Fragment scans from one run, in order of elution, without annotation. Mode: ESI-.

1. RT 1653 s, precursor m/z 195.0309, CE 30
89.0033 : 576
92.9277 : 454
130.9908 : 554
160.8404 : 9999

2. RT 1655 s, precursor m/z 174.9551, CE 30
72.9917 : 1502
75.0074 : 742
100.0079 : 1723
101.0037 : 3687
117.0354 : 460
118.9648 : 1001
130.9428 : 2073
145.0284 : 1730
146.0259 : 2864
146.9594 : 9999

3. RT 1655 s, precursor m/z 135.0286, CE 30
75.0068 : 9999
87.0075 : 3878
116.1411 : 3702
135.0280 : 4668

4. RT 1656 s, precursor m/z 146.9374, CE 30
63.0576 : 4069
70.1005 : 3742
87.9238 : 6728
102.9472 : 9999
134.0982 : 5395

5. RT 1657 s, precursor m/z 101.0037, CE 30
57.0333 : 912
71.9437 : 986
78.9315 : 676
101.0037 : 9999

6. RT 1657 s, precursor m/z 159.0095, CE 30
72.9254 : 97
100.0070 : 618
101.0036 : 1633
102.9869 : 128
114.9875 : 128
116.0023 : 112
129.9787 : 81
130.9825 : 540
141.8673 : 175
159.0103 : 9999

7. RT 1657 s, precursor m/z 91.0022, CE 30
72.4991 : 9999

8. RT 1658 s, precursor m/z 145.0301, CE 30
87.0244 : 2488
101.0036 : 2169
145.0302 : 9999

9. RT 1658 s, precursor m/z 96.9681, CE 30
78.9574 : 9999
79.9557 : 854

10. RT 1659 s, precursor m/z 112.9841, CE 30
68.9943 : 9999
71.2296 : 335
112.9837 : 418

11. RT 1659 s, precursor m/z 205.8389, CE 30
51.0434 : 385
72.9916 : 782
75.0074 : 789
87.9238 : 392
101.0036 : 1147
101.9236 : 698
103.9180 : 466
117.0354 : 683
122.8932 : 555
123.1145 : 351
125.8719 : 7494
130.0181 : 638
131.0139 : 1650
157.8622 : 9999
159.0084 : 1102
160.8404 : 3278
160.9526 : 421
161.8491 : 4816
162.9820 : 773
176.0362 : 998
176.9703 : 1205
203.0643 : 410

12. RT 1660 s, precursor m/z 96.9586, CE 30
71.6373 : 137
78.9574 : 4018
79.9558 : 368
96.9584 : 9999

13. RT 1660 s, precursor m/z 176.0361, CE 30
72.9916 : 763
75.0074 : 391
92.9947 : 401
100.0076 : 2754
101.0035 : 9999
113.0008 : 361
131.0151 : 752
132.0338 : 526
133.0306 : 1341
145.0285 : 687
146.0257 : 6235
146.9607 : 1311
174.0091 : 614
176.0362 : 898

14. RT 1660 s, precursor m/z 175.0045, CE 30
72.9917 : 1276
75.0074 : 671
100.0078 : 1968
101.0036 : 3924
103.9190 : 357
118.9648 : 589
130.9425 : 2329
145.0285 : 1792
146.0260 : 3483
146.9594 : 9999

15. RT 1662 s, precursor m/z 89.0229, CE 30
59.0125 : 806
60.9915 : 1169
72.9916 : 1175
76.0868 : 654
86.9083 : 671
89.0233 : 9999

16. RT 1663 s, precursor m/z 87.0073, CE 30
87.0075 : 9999

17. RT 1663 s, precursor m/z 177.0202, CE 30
100.0077 : 1306
101.0036 : 9999
113.0008 : 322
131.0137 : 464
133.0294 : 1566
141.8670 : 1133
146.0257 : 3679
147.0286 : 315
175.0038 : 1742
177.0197 : 1095

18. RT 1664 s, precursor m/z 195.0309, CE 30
89.0034 : 413
92.9278 : 551
130.9914 : 528
160.8403 : 9999

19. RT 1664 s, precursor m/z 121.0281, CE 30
72.9260 : 549
78.9547 : 372
96.1467 : 426
119.2570 : 454
121.0281 : 9999

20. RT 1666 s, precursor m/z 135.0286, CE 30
75.0074 : 9999
135.0280 : 5000

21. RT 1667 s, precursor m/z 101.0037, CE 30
71.2176 : 1944
77.6360 : 975
101.0036 : 9999

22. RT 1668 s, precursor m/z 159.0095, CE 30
97.0644 : 167
100.0069 : 439
101.0037 : 1514
102.9869 : 78
114.9875 : 137
116.0023 : 85
130.9826 : 438
159.0103 : 9999

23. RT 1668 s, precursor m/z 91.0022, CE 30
51.2787 : 4145
71.2439 : 9999
74.1389 : 5087

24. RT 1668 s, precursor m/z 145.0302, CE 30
69.0122 : 586
86.0282 : 746
87.0244 : 2522
99.1126 : 723
101.0036 : 2519
145.0303 : 9999

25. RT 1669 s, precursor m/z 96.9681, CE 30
72.2905 : 418
78.9574 : 9999
79.9554 : 1235

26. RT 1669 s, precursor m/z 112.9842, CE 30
68.9943 : 9999
112.9849 : 473

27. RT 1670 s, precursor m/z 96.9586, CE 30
78.9574 : 3715
79.9558 : 369
96.9584 : 9999

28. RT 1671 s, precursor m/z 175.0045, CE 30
72.9917 : 1315
75.0075 : 651
100.0079 : 1753
101.0037 : 3408
103.9190 : 319
117.0354 : 306
118.9648 : 709
130.9427 : 2125
145.0285 : 1579
146.0259 : 3337
146.9594 : 9999

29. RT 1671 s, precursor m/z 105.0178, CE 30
59.0127 : 1578
72.0503 : 391
72.9917 : 6039
75.0074 : 1366
105.0179 : 9999

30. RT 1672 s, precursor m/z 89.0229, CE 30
60.9915 : 1272
72.9916 : 989
83.0523 : 652
89.0234 : 9999

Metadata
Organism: Homo sapiens
Acquired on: Agilent 6545 QTOF
Preparation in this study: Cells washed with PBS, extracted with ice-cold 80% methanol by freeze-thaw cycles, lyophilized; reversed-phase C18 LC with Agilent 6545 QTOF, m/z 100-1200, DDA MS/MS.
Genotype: control (empty vector)
Strain: MDA-MB-231
Material: breast cancer cells
Extract: 80% methanol
This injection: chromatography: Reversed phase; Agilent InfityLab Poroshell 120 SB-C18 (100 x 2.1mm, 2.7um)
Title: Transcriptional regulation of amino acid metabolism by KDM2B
